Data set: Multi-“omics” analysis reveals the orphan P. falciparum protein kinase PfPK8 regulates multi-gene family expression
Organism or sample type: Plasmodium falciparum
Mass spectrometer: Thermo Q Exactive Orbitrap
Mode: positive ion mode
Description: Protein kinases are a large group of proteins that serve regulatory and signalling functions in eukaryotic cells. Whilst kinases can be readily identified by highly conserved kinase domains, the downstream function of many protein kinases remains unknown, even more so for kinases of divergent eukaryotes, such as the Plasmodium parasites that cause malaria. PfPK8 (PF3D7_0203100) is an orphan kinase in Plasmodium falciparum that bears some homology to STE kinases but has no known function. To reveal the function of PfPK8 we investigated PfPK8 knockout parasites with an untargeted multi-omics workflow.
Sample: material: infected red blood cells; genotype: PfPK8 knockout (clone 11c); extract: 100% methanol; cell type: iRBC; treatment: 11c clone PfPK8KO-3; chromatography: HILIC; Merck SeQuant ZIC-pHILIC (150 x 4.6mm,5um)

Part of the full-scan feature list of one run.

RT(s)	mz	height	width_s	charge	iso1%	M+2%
1707	679.634	2.0e6	6	-	-	-
1707	340.203	1.9e6	7	-	-	-
1707	453.258	1.4e6	7	-	-	-
1707	442.347	1.2e6	29	-	-	-
1710	453.276	3.4e6	7	-	-	-
1710	679.388	1.9e6	6	-	-	-
1711	371.265	5.7e6	35	1	26	-
1711	412.304	2.7e6	24	2	50	-
1711	403.270	1.5e6	29	-	-	-
1711	717.466	1.4e6	21	-	-	-
1712	679.511	1.7e8	29	1	42	10
1712	470.370	4.5e7	34	1	29	-
1712	696.538	2.1e7	27	1	45	12
1712	453.845	1.6e7	35	-	-	-
1712	144.138	6.6e6	20	1	10	-
1712	701.494	4.8e6	23	1	39	14
1712	348.257	3.5e6	38	2	43	-
1712	462.349	2.5e6	17	2	48	-
1712	597.434	2.0e6	21	-	-	-
1712	231.185	1.6e6	16	-	-	-
1712	231.170	1.4e6	39	-	-	-
1712	724.569	1.2e6	25	1	55	-
1712	566.929	1.1e6	7	-	-	-
1712	677.496	1.1e6	21	-	-	-
1713	276.728	5.7e6	49	-	-	-
1713	299.220	4.0e6	28	2	39	-
1713	331.755	1.6e6	48	-	-	-
1713	695.507	1.2e6	11	-	-	-
1713	340.225	2.5e6	5	-	-	-
1713	679.634	1.8e6	8	1	43	-
1713	359.237	1.1e6	23	-	-	-
1714	340.303	3.9e6	14	2	42	-
1714	453.410	2.8e6	7	-	-	-
1714	453.259	1.4e6	7	-	-	-
1715	277.229	2.7e6	44	-	-	-
1716	200.201	5.7e6	16	1	16	-
1716	172.169	5.1e6	17	-	-	-
1716	214.090	1.4e6	18	-	-	-
1716	362.789	1.2e6	6	-	-	-
1716	461.857	1.2e6	9	-	-	-
1717	340.204	2.2e6	17	2	46	-
1718	341.262	2.9e7	40	-	-	-
1718	340.191	1.3e6	16	-	-	-
1719	339.251	1.9e6	36	-	-	-
1720	331.254	3.3e6	47	-	-	-
1720	679.386	1.3e6	7	-	-	-
1721	340.215	4.7e6	8	2	39	-
1743	231.124	1.2e6	23	-	-	-
1749	215.129	1.5e6	22	1	11	-
1816	151.032	3.4e6	18	1	8	5
